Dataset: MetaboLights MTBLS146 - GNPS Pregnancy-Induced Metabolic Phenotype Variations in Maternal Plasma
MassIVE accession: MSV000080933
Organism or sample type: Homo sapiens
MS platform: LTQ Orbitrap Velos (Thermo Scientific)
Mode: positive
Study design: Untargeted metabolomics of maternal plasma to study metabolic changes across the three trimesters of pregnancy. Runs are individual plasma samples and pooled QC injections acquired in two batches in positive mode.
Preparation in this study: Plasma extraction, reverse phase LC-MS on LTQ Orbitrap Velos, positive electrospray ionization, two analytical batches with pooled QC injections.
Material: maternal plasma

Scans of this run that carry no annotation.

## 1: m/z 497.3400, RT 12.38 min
479.4203 (269), 478.6652 (999)

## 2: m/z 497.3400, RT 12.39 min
479.4006 (240), 478.6563 (999), 184.1434 (304)

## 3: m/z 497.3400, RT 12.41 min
479.4124 (242), 478.6541 (999), 184.1021 (262)

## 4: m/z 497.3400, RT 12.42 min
480.0816 (40), 479.3905 (999), 478.4082 (965), 185.0803 (86), 184.0889 (542)

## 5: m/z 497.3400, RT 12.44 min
479.4160 (817), 185.0739 (78), 184.0899 (999)

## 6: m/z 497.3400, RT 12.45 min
479.3950 (949), 478.4189 (999), 185.0887 (72), 184.0976 (531)

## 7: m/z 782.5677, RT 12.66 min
725.5503 (116), 724.6248 (255), 723.6022 (291), 657.2539 (46), 601.6213 (85), 600.5562 (333), 599.5731 (490), 577.6252 (43), 546.3666 (47), 545.3981 (106), 544.3383 (178), 528.3551 (136), 527.3578 (394), 526.3544 (840), 524.4072 (56), 502.3946 (52), 498.4102 (97), 497.3810 (486), 496.3899 (999), 479.4587 (217), 478.4207 (559), 476.3967 (129)

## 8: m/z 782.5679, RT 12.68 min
725.5588 (99), 724.5261 (219), 723.5594 (303), 656.7650 (45), 601.5798 (67), 600.5344 (268), 599.5178 (442), 545.3058 (96), 544.3020 (218), 528.3034 (134), 527.3398 (417), 526.2747 (854), 524.3387 (53), 502.3714 (44), 498.4184 (89), 497.3387 (431), 496.3635 (999), 479.3316 (185), 478.3372 (460), 477.7076 (42), 476.3511 (114), 419.2686 (44)

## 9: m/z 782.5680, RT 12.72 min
767.6821 (42), 726.6256 (41), 725.6663 (113), 724.6090 (289), 723.5745 (293), 656.2499 (85), 601.6520 (100), 600.6292 (419), 599.6038 (633), 598.8410 (43), 577.5989 (55), 545.4277 (99), 544.3724 (134), 528.3826 (231), 527.4102 (519), 526.3928 (719), 524.3975 (52), 503.5258 (40), 502.4606 (64), 498.5004 (111), 497.4386 (528), 496.4158 (999), 479.5275 (223), 478.4427 (570), 476.4310 (147)

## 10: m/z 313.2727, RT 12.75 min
281.3278 (131), 269.2701 (41), 257.3253 (999), 239.2879 (459), 221.2546 (119), 165.2001 (70), 151.1933 (71), 137.1587 (157), 125.1693 (86), 123.1602 (269), 97.1358 (140), 95.1296 (362)

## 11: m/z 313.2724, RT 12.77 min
295.2876 (53), 269.2584 (61), 263.3138 (75), 239.2950 (999), 221.2634 (201), 201.1027 (42), 187.1176 (81), 179.1487 (42), 173.1342 (57), 165.2141 (169), 151.1630 (173), 139.1687 (89), 137.1624 (351), 131.1571 (42), 123.1355 (538), 117.1554 (63), 109.1448 (760), 103.1054 (105), 97.1233 (291), 95.1330 (836)

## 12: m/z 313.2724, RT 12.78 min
295.3548 (61), 285.0284 (53), 271.2740 (60), 270.2285 (61), 269.3067 (70), 239.3026 (999), 201.1927 (49), 187.1586 (81), 179.2330 (45), 173.1841 (56), 165.1781 (99), 151.1867 (159)

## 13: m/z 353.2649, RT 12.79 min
350.3703 (141), 341.0937 (104), 338.7654 (135), 325.1785 (534), 324.1915 (159), 323.1448 (857), 321.3643 (438), 310.3722 (781), 309.2844 (999), 297.2591 (344), 296.2545 (133), 295.1972 (258), 294.3224 (132), 293.1951 (876), 292.1647 (112), 291.1214 (212), 287.2686 (121), 280.3002 (97), 270.2640 (103), 267.3013 (102), 266.2940 (354), 261.2600 (174), 252.3095 (88), 238.2659 (126), 237.1919 (99), 233.1089 (81), 221.2578 (78), 217.1190 (90), 216.0891 (124), 205.2254 (145), 197.1468 (82), 178.1676 (111), 176.0887 (98), 175.1756 (86)

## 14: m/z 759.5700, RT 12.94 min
576.5580 (116), 575.5367 (238), 521.3686 (66), 520.3112 (171), 504.3940 (52), 503.3421 (250), 502.3504 (667), 498.3901 (54), 497.3835 (355), 496.3771 (999), 479.3770 (118), 478.3866 (393)

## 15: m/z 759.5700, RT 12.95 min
576.5151 (122), 575.5153 (261), 521.3570 (65), 520.3401 (181), 504.3293 (55), 503.3500 (265), 502.3686 (693), 498.3582 (60), 497.3871 (324), 496.3872 (999), 479.4109 (133), 478.3864 (391)

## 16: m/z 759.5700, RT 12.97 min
576.5775 (137), 575.5408 (240), 521.3355 (59), 520.3666 (178), 504.3763 (54), 503.3568 (236), 502.3657 (697), 498.3709 (66), 497.3925 (345), 496.4034 (999), 479.3716 (137), 478.3997 (386)

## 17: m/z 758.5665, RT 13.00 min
576.5027 (104), 575.4875 (264), 521.3135 (66), 520.3102 (184), 504.3530 (43), 503.3193 (271), 502.3105 (717), 497.3393 (318), 496.3331 (999), 479.3678 (116), 478.3730 (432)

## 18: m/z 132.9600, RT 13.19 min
105.0967 (100), 101.0660 (786), 88.9618 (999), 88.0543 (40), 86.9887 (65)

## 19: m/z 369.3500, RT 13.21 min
324.3834 (68), 247.3083 (256), 245.3094 (203), 243.3039 (999), 231.2893 (66), 229.2373 (348), 219.2538 (249), 217.2220 (260), 215.1967 (472), 207.2626 (54), 205.2182 (177), 203.2099 (520), 201.1813 (197), 193.2152 (95), 189.2211 (512), 187.2204 (90), 179.2289 (150), 177.2061 (97), 175.1975 (430), 173.2022 (77), 163.2135 (205), 161.1754 (730), 147.1710 (514), 135.1644 (519), 133.1453 (131), 123.1635 (102), 119.1612 (112)

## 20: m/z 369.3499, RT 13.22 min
324.3949 (70), 313.3678 (286), 299.3421 (116), 285.3541 (153), 271.3191 (109), 259.3152 (665), 257.2996 (629), 245.2953 (179), 243.2932 (999), 233.2907 (706), 229.2465 (393), 219.2408 (293), 217.2241 (271), 215.2217 (519), 205.2152 (222), 203.1701 (537), 201.2079 (188), 193.1865 (98), 191.1801 (82), 189.1764 (594), 187.1501 (132), 179.2144 (141), 177.1912 (132), 175.1756 (447), 173.1881 (76), 163.1924 (220), 161.1553 (815), 159.1648 (71), 149.1774 (373), 147.1635 (550), 137.1743 (84), 135.1541 (588), 133.1608 (130), 121.1556 (163), 119.1571 (107), 109.1432 (126)

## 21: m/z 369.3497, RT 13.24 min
271.3354 (133), 257.3023 (650), 243.2901 (999), 231.2855 (80), 229.2575 (316), 219.2485 (284), 217.2665 (245), 215.2034 (489), 207.2482 (50), 205.2444 (184), 203.2082 (471), 201.1813 (173), 193.2166 (110), 191.2235 (82), 189.1794 (564), 187.2097 (124), 179.2191 (129), 177.2279 (118), 175.1855 (436), 163.1908 (198), 161.1594 (837), 159.1589 (57), 151.1801 (68), 149.1716 (350), 147.1649 (590), 135.1668 (563), 133.1720 (144), 119.1342 (148)

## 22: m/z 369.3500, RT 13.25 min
243.2930 (999), 229.2483 (345), 219.2581 (301), 217.2603 (238), 215.2216 (508), 207.2149 (69), 205.2340 (218), 203.1812 (532), 201.2076 (223), 193.2464 (100), 191.2270 (97), 189.2047 (582), 187.2116 (114), 177.1716 (110), 175.2061 (431), 173.1758 (69), 163.2006 (212), 161.1919 (825), 159.1712 (75), 135.1703 (626), 133.1647 (136), 107.1318 (51)

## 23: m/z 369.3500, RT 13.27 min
324.3084 (63), 285.3488 (163), 273.3224 (469), 271.3388 (133), 261.3272 (152), 259.3185 (766), 257.3047 (674), 245.2972 (218), 243.9237 (42), 243.2673 (999), 241.2516 (42), 233.2899 (766), 231.2418 (96), 229.2410 (357), 219.2722 (322), 217.2566 (255), 215.2375 (512), 205.2387 (205), 203.1927 (607), 201.1819 (196), 193.2182 (104), 191.1936 (94), 189.1924 (597), 187.1601 (106), 177.2019 (120), 175.1944 (471), 173.1988 (79), 165.1971 (109), 163.1896 (203), 161.1934 (875), 149.1786 (341), 147.1753 (616), 145.1477 (56), 137.1736 (66), 133.1543 (172), 119.1534 (117)

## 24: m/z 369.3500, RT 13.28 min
313.3359 (201), 299.3611 (106), 285.3329 (174), 273.3265 (480), 271.3224 (135), 261.3047 (124), 259.3028 (702), 257.3033 (592), 245.3003 (187), 243.2762 (999), 233.2666 (691), 231.2511 (81), 229.2180 (323), 219.2142 (235), 217.2438 (244), 215.2154 (401), 205.1930 (203), 203.1860 (525), 201.1488 (203), 191.2371 (81), 189.1733 (594), 187.1594 (111), 179.1882 (154), 177.1684 (109), 175.1739 (397), 173.1414 (64), 165.1684 (110), 163.1688 (218), 161.1616 (869), 159.1981 (84), 149.1765 (338), 147.1425 (536), 135.1595 (551), 133.1292 (150), 123.1641 (93), 109.1468 (113)

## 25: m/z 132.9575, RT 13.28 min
119.1035 (53), 101.0352 (974), 90.0623 (64), 89.0009 (999), 87.0421 (80)

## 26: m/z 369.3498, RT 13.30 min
324.3831 (52), 313.3661 (232), 287.3548 (637), 273.3297 (418), 261.3242 (119), 259.3246 (681), 257.3083 (574), 245.2982 (166), 243.2943 (999), 233.2961 (639), 229.2461 (360), 219.2516 (257), 217.2563 (231), 215.2214 (493), 207.2477 (65), 205.2429 (182), 203.2391 (531), 201.1901 (185), 193.1986 (94), 191.2128 (80), 189.1684 (536), 187.1438 (100), 179.2165 (135), 177.1917 (115), 175.1831 (443), 163.1736 (184), 161.1857 (770), 159.1698 (71), 149.1921 (345), 147.1668 (545), 137.1781 (82), 133.1671 (128), 121.1447 (156), 105.1452 (45)

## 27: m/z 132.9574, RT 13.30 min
105.0868 (110), 101.0531 (871), 88.9666 (999), 88.0728 (41), 87.1033 (62)

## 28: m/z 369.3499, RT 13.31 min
313.3701 (202), 299.3719 (126), 287.3424 (669), 273.3039 (458), 271.3178 (134), 261.2621 (120), 259.2749 (674), 257.2821 (602), 247.2703 (253), 245.2769 (222), 243.2539 (999), 233.2619 (674), 229.1980 (301), 219.2461 (260), 217.2208 (265), 215.2019 (444), 205.1866 (184), 203.1589 (481), 201.1719 (217), 189.1617 (570), 187.1224 (103), 179.1552 (165), 177.1718 (115), 175.1418 (370), 165.1805 (84), 163.1727 (207), 161.1421 (774), 159.1114 (69), 149.1525 (357), 147.1301 (493), 137.1752 (75), 135.1328 (528), 133.1415 (140), 123.1503 (100), 121.1050 (133), 119.1173 (111)

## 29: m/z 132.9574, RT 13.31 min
105.1152 (108), 101.0486 (759), 89.0139 (999), 87.0043 (55)

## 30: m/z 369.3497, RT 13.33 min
324.3256 (65), 287.3445 (674), 285.3050 (127), 273.3395 (542), 271.2892 (136), 259.3093 (715), 257.2795 (608), 247.2787 (272), 245.2690 (178), 243.2526 (999), 233.2706 (670), 231.2410 (79), 229.2231 (394), 219.2420 (317), 217.2280 (253), 215.2177 (493), 205.1969 (222), 203.2045 (583), 201.2173 (194), 193.1925 (91), 189.1805 (558), 187.1392 (100), 179.1786 (136), 177.1660 (94), 175.1600 (420), 173.0942 (63), 163.1596 (200), 161.1710 (784), 159.1503 (59), 149.1580 (401), 147.1335 (592), 135.1446 (547), 133.1382 (170), 121.1370 (173), 119.1415 (115), 109.1337 (96)
